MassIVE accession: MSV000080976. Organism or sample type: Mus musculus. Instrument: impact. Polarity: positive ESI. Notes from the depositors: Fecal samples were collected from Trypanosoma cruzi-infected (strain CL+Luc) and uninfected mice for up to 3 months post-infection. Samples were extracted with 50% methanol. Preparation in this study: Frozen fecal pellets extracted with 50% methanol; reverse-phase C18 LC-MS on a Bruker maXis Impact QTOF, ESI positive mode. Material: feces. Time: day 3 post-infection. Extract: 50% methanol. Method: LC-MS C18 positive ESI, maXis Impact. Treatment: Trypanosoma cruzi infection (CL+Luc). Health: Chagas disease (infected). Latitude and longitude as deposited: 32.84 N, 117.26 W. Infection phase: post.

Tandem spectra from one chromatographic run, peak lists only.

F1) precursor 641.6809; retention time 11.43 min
+++ (> 30 %): 641.6810 | + (≤ 5 %): 117.0954	133.0926	402.2643	409.2670	429.2923	431.2865	432.2756	433.2808	438.2950	447.2877	453.2985	460.3046	467.3122	467.8096	468.3040	476.3019	482.3187	483.3111	489.3231	490.3203	496.3300	497.3304	505.3220	525.3611	525.8535	533.3566	547.3624	555.3654	563.3648	576.3894	577.3726	583.3982	592.3918	621.4069	639.3895

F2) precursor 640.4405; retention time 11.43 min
+++ (> 30 %): 87.0522	117.0956	175.1382	371.2462	402.2614	409.2677	409.7733	438.2952	438.7913	446.2755	447.2947	460.8033	467.3168	467.8173	489.8303	490.3189	496.3340	497.3258	505.3131	512.3344	519.3365	525.3478	525.8594	540.8608	554.3738	563.3770	569.3662	576.3884	577.3785	581.3625	598.3941	621.4132	638.1833

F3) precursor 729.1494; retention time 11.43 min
+++ (> 30 %): 706.1522	706.4871	706.8226	707.1576 | ++ (5–30 %): 707.4924	707.8214	725.4985	725.8315	726.1684	726.4985	727.4749 | + (≤ 5 %): 711.2272	726.8368

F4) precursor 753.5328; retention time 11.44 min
+++ (> 30 %): 99.0870	117.0967	157.1285	175.1384	233.1806	361.2208	389.2538	395.2546	409.2702	419.2645	424.2740	438.2904	447.2929	453.2966	453.8005	467.3126	477.3061	482.3158	496.3321	505.3348	511.3385	525.3514	535.3465	540.3610	563.3806	569.3794	593.3893	621.4192	651.4335	679.4556	706.1522	706.4879	706.8218	709.4709	737.5060	750.5138

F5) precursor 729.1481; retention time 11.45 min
+++ (> 30 %): 706.1522	706.4866	706.8218	707.1562 | ++ (5–30 %): 707.4883	707.8221	725.4980	725.8340	726.1674	726.5027 | + (≤ 5 %): 726.8336	727.4740

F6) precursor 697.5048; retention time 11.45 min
+++ (> 30 %): 117.0967	157.1278	175.1380	186.1289	233.1801	351.2291	371.2452	380.2491	380.7507	389.2541	409.2709	438.2899	438.7919	447.2956	467.3108	467.8162	496.3342	496.8359	505.3358	525.3560	554.3748	563.3765	621.4182	679.4615	694.9790	695.2295	695.4795 | ++ (5–30 %): 87.0515	99.0869	115.0817	313.2023	409.7698	448.3007	554.8770	583.3948	695.7397

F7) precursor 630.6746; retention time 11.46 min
+++ (> 30 %): 630.6733 | ++ (5–30 %): 226.9545 | + (≤ 5 %): 115.0827	158.9711	177.1199	186.1289	402.2638	409.2707	410.2636	438.2917	439.2900	446.2828	447.2870	453.7958	460.3042	467.3132	467.8168	475.3073	489.3252	496.3298	496.8402	505.3351	511.3427	512.3298	518.3431	518.8486	540.3575	554.3703	554.8845	599.3937	621.4301	627.4164	628.7481	629.0845

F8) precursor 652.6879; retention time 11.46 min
+++ (> 30 %): 652.6888 | ++ (5–30 %): 438.2901	447.2940	460.3035	496.3319	525.3509	554.3756	625.3850 | + (≤ 5 %): 117.0975	133.0923	351.2281	380.2469	389.2536	393.2109	409.2714	409.7711	431.2847	438.7940	467.3132	475.3070	489.3178	496.8383	518.3528	525.8631	526.3375	554.8764	563.3655	567.3356	585.3830	621.4202	649.4326

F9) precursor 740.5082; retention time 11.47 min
+++ (> 30 %): 740.5096 | ++ (5–30 %): 117.0973	438.2896	447.2942	460.3011	467.3128	679.4621	720.8259	721.1627	721.4976	737.5035 | + (≤ 5 %): 99.0869	157.1273	175.1372	186.1284	375.2374	380.2508	389.2546	402.2627	409.2703	409.7727	431.2818	433.2794	438.7894	489.3242	491.3211	496.3285	505.3365	518.3451	525.3515	547.3638	621.4183	665.4435	721.8281	736.8400	738.5059

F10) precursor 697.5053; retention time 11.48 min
+++ (> 30 %): 117.0973	157.1272	175.1378	186.1294	233.1788	351.2281	371.2425	380.2486	389.2541	409.2698	409.7711	438.2911	438.7908	447.2945	467.3097	467.8145	496.3311	496.8348	505.3351	525.3529	525.8574	554.3757	563.3779	621.4202	677.9515	678.2004	679.4628	694.9796	695.2301	695.4828	695.7299 | ++ (5–30 %): 99.0871	331.2122	342.2243	564.3813	583.3953

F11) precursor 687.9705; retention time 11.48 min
+++ (> 30 %): 115.0808	117.0970	133.0910	175.1371	177.1169	186.1321	233.1792	313.2028	380.2448	389.2517	432.2716	447.2928	467.3083	468.2994	482.3177	496.3348	504.3326	505.3368	525.3531	548.3524	554.3755	555.3711	563.3715	570.8702	667.4463	679.4581	685.4534	685.6984	685.9597	686.1249	686.2105	686.4547	687.9695

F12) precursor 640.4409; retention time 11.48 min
+++ (> 30 %): 99.0862	133.0935	175.1383	233.1777	380.2522	389.2502	407.2261	409.2769	429.2970	438.2922	447.2969	454.2871	460.3016	467.3132	467.8165	489.3221	496.3264	496.8367	505.8192	518.3451	524.3424	525.3574	554.3716	554.8821	563.3699	563.8656	581.3539	583.3899	583.9042	621.4114

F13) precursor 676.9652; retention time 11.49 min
+++ (> 30 %): 439.2802	674.4507	674.7011	674.9491	675.2047	675.4484	676.9600 | ++ (5–30 %): 99.0867	115.0823	117.0967	133.0887	157.1291	388.2430	403.2509	410.2649	432.2687	447.2983	453.2950	468.3049	475.3005	504.3335	512.3310	525.3495	540.3508	541.3531	548.8586	554.3694	555.3600	562.3669	583.3924	584.3853	591.3868	641.4280	642.4343	664.4323

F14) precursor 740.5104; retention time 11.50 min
+++ (> 30 %): 740.5112 | ++ (5–30 %): 438.2916	460.3048	467.3124	489.3247	720.8298 | + (≤ 5 %): 117.0972	157.1281	175.1387	233.1792	373.2434	380.2504	389.2514	402.2612	409.2727	431.2838	433.2815	447.2955	460.8076	467.8133	489.8290	491.3223	496.3326	505.3367	518.3453	525.3535	547.3649	563.3785	607.4034	621.4230	665.4465	679.4656	721.1646	721.4953	723.4859	737.5029

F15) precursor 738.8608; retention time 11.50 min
+++ (> 30 %): 117.0970	157.1272	175.1378	373.2418	389.2542	402.2639	409.2714	431.2859	433.2802	438.2915	447.2976	460.3064	467.3113	489.3247	491.3206	496.3319	496.8353	505.3379	518.3479	525.3530	563.3779	621.4212	665.4482	679.4617	720.8286	721.1626	723.4880	735.4572	735.5065	735.8376	736.1743	736.4981	736.7405 | ++ (5–30 %): 233.1780	547.3670	736.9957

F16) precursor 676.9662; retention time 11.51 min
+++ (> 30 %): 504.3328	533.3499	674.4534	674.7024	674.9531	675.4583	676.9650 | ++ (5–30 %): 99.0870	117.0984	133.0912	157.1270	233.1794	381.2395	396.2451	403.2512	433.2773	435.2607	438.2912	447.2824	468.3056	490.3130	505.3197	511.8407	519.3342	526.3427	540.3585	563.3642	584.3908	591.3940	599.3926	621.4150	628.4153	653.4131	675.2024

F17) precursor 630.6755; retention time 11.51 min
+++ (> 30 %): 630.6757 | ++ (5–30 %): 158.9704	226.9550 | + (≤ 5 %): 90.9846	117.0974	133.0918	186.1282	305.1619	380.2528	389.2575	409.2805	417.2771	425.2721	431.2764	438.2826	460.3054	461.2966	467.3100	468.3181	483.3066	483.8044	496.3370	497.3275	518.8521	525.3546	525.8582	540.3624	541.3513	547.3745	548.3599	554.3737	554.8689	570.3658	595.3661	628.7595

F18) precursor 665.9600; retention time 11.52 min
+++ (> 30 %): 663.4465	663.6948	663.9439	664.1996	665.9611 | ++ (5–30 %): 117.0979	133.0916	226.9565	380.2495	389.2493	403.2542	409.2714	417.2657	432.2736	438.2947	439.2908	467.3140	475.3079	496.3331	496.8273	497.3280	511.3321	525.3530	525.8528	526.3490	554.3757	612.4166	621.4279	664.4517

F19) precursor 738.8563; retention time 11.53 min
+++ (> 30 %): 115.0813	117.0972	175.1380	233.1782	373.2403	375.2393	380.2504	389.2523	402.2614	409.2692	431.2840	433.2780	438.2910	447.2946	460.3022	460.8058	467.3123	489.3238	491.3217	496.3312	505.3344	518.3440	547.3644	547.8657	549.3622	563.3759	607.4006	621.4191	665.4423	679.4598	723.4883	735.8368	736.1689	736.4974	736.7420	736.9946

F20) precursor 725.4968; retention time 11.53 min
+++ (> 30 %): 706.1500	706.4848	725.4980 | ++ (5–30 %): 117.0971	175.1389	380.2475	389.2533	409.2699	438.2904	447.2931	467.3111	496.3298	505.3373	525.3498	563.3792	621.4165	679.4562	706.8199	707.1558	721.8323	722.1649	722.2323	722.4908 | + (≤ 5 %): 87.0516	99.0867	186.1291	233.1791	371.2427	409.7694	438.7903	467.8125	496.8367	554.3719	554.8766	583.3956	680.4607

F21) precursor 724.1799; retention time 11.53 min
+++ (> 30 %): 720.8267	721.1618	721.4955 | ++ (5–30 %): 87.0513	117.0974	175.1376	380.2483	389.2531	409.2703	438.2916	438.7914	447.2931	467.3119	467.8107	496.3337	505.3359	525.3512	563.3755	621.4207	679.4616	706.1529	706.4879	706.8195	721.8312	722.1658	722.2295	722.4885 | + (≤ 5 %): 157.1266	186.1295	233.1774	409.7718	496.8309	554.3788	622.4225	707.1531	721.9809

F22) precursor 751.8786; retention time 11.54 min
+++ (> 30 %): 99.0875	117.0974	157.1278	175.1384	233.1786	380.2492	389.2524	395.2565	409.2686	419.2649	424.2734	424.7781	431.2827	438.2917	447.2941	453.2941	460.3017	467.3109	477.3043	482.3148	482.8165	496.3325	511.3374	511.8396	525.3510	540.3569	563.3792	569.3771	621.4172	679.4603	706.1508	709.4716	725.4991	725.8343	726.1705	737.5008

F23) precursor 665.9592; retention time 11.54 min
+++ (> 30 %): 226.9574	663.4417	663.6944	663.9438	665.9576 | ++ (5–30 %): 87.0516	99.0867	117.0974	158.9697	175.1379	380.2428	403.2487	409.2641	410.2645	439.2911	446.2831	468.3048	482.3156	496.3295	497.3305	519.3374	525.3541	525.8511	554.3737	555.3678	563.3794	577.3763	583.3939	664.1938	664.4460

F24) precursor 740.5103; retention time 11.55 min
+++ (> 30 %): 740.5098 | ++ (5–30 %): 431.2824	460.3034 | + (≤ 5 %): 117.0978	175.1379	373.2428	375.2365	380.2497	389.2541	402.2624	409.2699	433.2796	438.2914	438.7923	447.2954	467.3113	467.8113	489.3221	489.8247	491.3216	496.3317	505.3352	518.3443	518.8484	525.3528	547.3634	549.3610	563.3773	576.3842	607.4023	621.4176	665.4429	679.4597	723.4881	737.5021	738.5036

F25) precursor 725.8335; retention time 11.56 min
+++ (> 30 %): 725.8347 | ++ (5–30 %): 117.0969	389.2542	409.2694	438.2893	447.2950	467.3108	467.8145	496.3338	505.3356	525.3528	563.3796	679.4616	706.1516	706.4885	706.8202 | + (≤ 5 %): 157.1099	157.1267	175.1378	186.1291	233.1798	313.2030	331.2129	351.2293	371.2426	380.2495	409.7733	438.7941	496.8360	525.8552	554.3734	554.8773	583.3950	621.4216	680.4650	707.1540

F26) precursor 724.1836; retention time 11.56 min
+++ (> 30 %): 706.1522	706.4860	720.8275	721.1630	721.4961	721.8329 | ++ (5–30 %): 117.0966	175.1381	186.1284	233.1785	313.2028	351.2305	380.2505	389.2538	409.2688	409.7719	438.2919	438.7943	447.2953	467.3102	467.8158	496.3301	496.8311	505.3362	506.3364	525.3522	525.8533	554.3737	563.3779	621.4218	679.4619	680.4630	706.8224	722.1656	722.2341	722.4832

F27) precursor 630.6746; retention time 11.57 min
+++ (> 30 %): 630.6733 | ++ (5–30 %): 158.9716	226.9558	496.3347	525.3524 | + (≤ 5 %): 89.0661	90.9825	117.0986	133.0923	351.2284	367.2209	389.2554	396.2458	409.2694	410.2761	431.2735	438.2848	438.7910	447.2888	467.3127	483.3059	490.3231	490.8157	512.3264	526.8408	547.3679	547.8607	548.3539	554.3755	570.8718	583.4033	595.3762	598.3946	605.4161	621.4169	627.4174

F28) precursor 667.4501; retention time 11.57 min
+++ (> 30 %): 667.4483 | ++ (5–30 %): 226.9565	389.2535	438.2858	447.2966	467.3144	496.3278	525.3549	533.8593	554.3727	663.9459	664.1980 | + (≤ 5 %): 396.2428	409.2643	410.2587	417.2673	431.2800	439.2787	446.2885	461.2939	482.3145	496.8337	519.3417	555.3726	562.3712	570.3713	583.3970	621.4183	641.4251	664.4452

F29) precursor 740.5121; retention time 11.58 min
+++ (> 30 %): 740.5116 | + (≤ 5 %): 99.0873	117.0974	157.1270	175.1388	375.2394	380.2488	389.2544	402.2632	409.2708	431.2855	433.2809	438.2932	447.2964	460.3048	460.8087	467.3127	467.8156	489.3253	489.8257	491.3229	496.3336	496.8345	505.3368	518.3481	525.3549	547.3675	549.3654	563.3806	576.3883	607.4065	621.4208	665.4483	679.4623	723.4919	737.5038

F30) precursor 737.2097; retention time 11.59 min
+++ (> 30 %): 117.0979	157.1285	175.1386	373.2413	375.2378	380.2507	389.2549	402.2633	409.2709	431.2835	431.7853	433.2801	438.2894	438.7931	447.2964	460.3050	460.8065	467.3138	467.8118	489.3241	489.8289	491.3241	496.3356	496.8365	505.3390	518.3455	525.3535	525.8582	547.3679	549.3630	563.3781	607.4047	621.4196	665.4478	679.4646	723.4889

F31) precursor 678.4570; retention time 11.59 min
+++ (> 30 %): 678.4566 | ++ (5–30 %): 496.3372	547.3682	675.4449 | + (≤ 5 %): 117.0982	175.1390	177.1171	373.2441	403.2549	409.2746	424.2758	433.2787	438.2897	453.2953	460.3024	467.3177	468.3077	475.3068	489.3279	504.3312	505.3239	518.3433	519.3443	525.3571	534.3467	540.3536	554.3741	554.8741	599.3888	621.4144	667.2089	667.4390	675.9543

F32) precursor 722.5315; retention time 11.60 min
+++ (> 30 %): 117.0978	175.1385	186.1304	371.2442	380.2509	389.2538	409.2726	438.2929	438.7939	447.2959	467.3122	467.8160	496.3334	496.8340	505.3373	525.3547	525.8563	554.3760	563.3781	583.3962	621.4235	679.4650	720.8299 | ++ (5–30 %): 87.0513	157.1106	157.1275	233.1795	313.2036	331.2125	351.2296	380.7514	409.7729	554.8790	564.3823	612.4185	680.4637

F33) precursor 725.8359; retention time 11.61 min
+++ (> 30 %): 725.8356 | ++ (5–30 %): 389.2537	409.2714	438.2913	447.2953	467.3127	496.3317	505.3382	525.3552	563.3796	621.4205	679.4631 | + (≤ 5 %): 99.0873	117.0975	157.1099	157.1271	175.1384	186.1298	233.1798	313.2023	351.2291	371.2439	380.2505	380.7517	409.7725	438.7935	467.8131	496.8353	525.8554	554.3763	554.8770	583.3970	680.4656	706.1548	706.4883	706.8218

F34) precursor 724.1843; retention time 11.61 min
+++ (> 30 %): 117.0979	157.1276	175.1385	186.1296	233.1788	313.2023	351.2291	380.2495	389.2548	409.2718	409.7711	438.2926	438.7952	447.2957	467.3134	467.8160	496.3326	496.8358	505.3384	525.3539	525.8551	554.3752	563.3785	583.3982	621.4216	679.4628	680.4688	706.4878	720.8309	721.1663	721.4989 | ++ (5–30 %): 157.1100	371.2451	554.8769	622.4261	706.1559

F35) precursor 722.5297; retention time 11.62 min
+++ (> 30 %): 117.0978	175.1385	186.1292	380.2507	389.2538	409.2704	409.7708	438.2911	438.7910	447.2954	467.3122	467.8143	496.3338	496.8346	505.3375	525.3538	525.8569	554.3775	563.3799	583.3966	621.4190	679.4620	720.8294 | ++ (5–30 %): 157.1277	233.1792	313.2036	331.2140	351.2289	371.2440	380.7526	429.2864	448.2987	554.8766	583.8984	622.4258	680.4634

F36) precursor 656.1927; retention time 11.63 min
+++ (> 30 %): 656.1928 | ++ (5–30 %): 652.6934 | + (≤ 5 %): 117.0982	133.0919	226.9576	347.2100	366.2302	381.2377	388.2488	409.2707	417.2689	419.2642	424.2753	431.2800	438.2900	446.2877	453.2939	461.2942	468.3070	475.3098	490.3195	504.3219	511.3345	526.3398	533.3563	540.3608	548.3506	551.3397	555.3647	562.3732	577.3812	623.4033	652.9443	653.1768

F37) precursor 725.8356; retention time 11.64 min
+++ (> 30 %): 725.8364 | ++ (5–30 %): 409.2707	438.2925	447.2964	467.3129	496.3336	505.3370	525.3560	679.4640 | + (≤ 5 %): 99.0876	117.0975	175.1384	186.1297	233.1810	313.2035	351.2296	371.2451	380.2505	380.7520	389.2546	409.7736	438.7931	448.2993	467.8156	496.8361	525.8569	554.3743	554.8785	563.3801	583.3964	583.8983	612.4174	621.4227	622.4230	680.4663	706.4880

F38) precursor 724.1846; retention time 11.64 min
+++ (> 30 %): 117.0977	157.1102	175.1384	186.1296	380.2499	389.2555	409.2705	409.7723	438.2920	438.7936	447.2954	467.3137	467.8152	496.3326	496.8358	505.3381	525.3552	525.8565	554.3750	554.8787	563.3793	621.4221	679.4631	680.4669	721.1637 | ++ (5–30 %): 157.1250	233.1797	313.2032	351.2293	371.2451	380.7502	564.3854	583.3967	622.4241	720.8320	721.4986

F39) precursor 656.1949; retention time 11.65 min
+++ (> 30 %): 656.1935 | + (≤ 5 %): 117.0974	175.1393	391.2331	395.2548	405.2495	409.2707	410.2618	424.2809	431.2827	432.2801	453.2967	460.2999	467.3153	468.3019	475.3077	482.3170	490.3143	497.3293	504.3303	519.3363	533.3515	541.3610	548.3561	555.3685	562.3698	569.3926	576.3888	599.3869	652.6905	652.9359	653.4372

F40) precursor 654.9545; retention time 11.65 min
+++ (> 30 %): 117.0981	226.9563	359.2330	409.2738	453.2973	460.2999	461.2936	482.3222	504.3307	505.3368	511.3396	525.8592	652.4428	652.6896	652.9421	653.1870	653.4358 | ++ (5–30 %): 175.1360	361.2252	381.2433	409.7716	432.2741	446.2880	447.2931	467.3082	490.3190	518.8504	533.3495	540.8569	547.3815	555.3588	569.3796	584.3819	613.4055	620.4210	621.4219
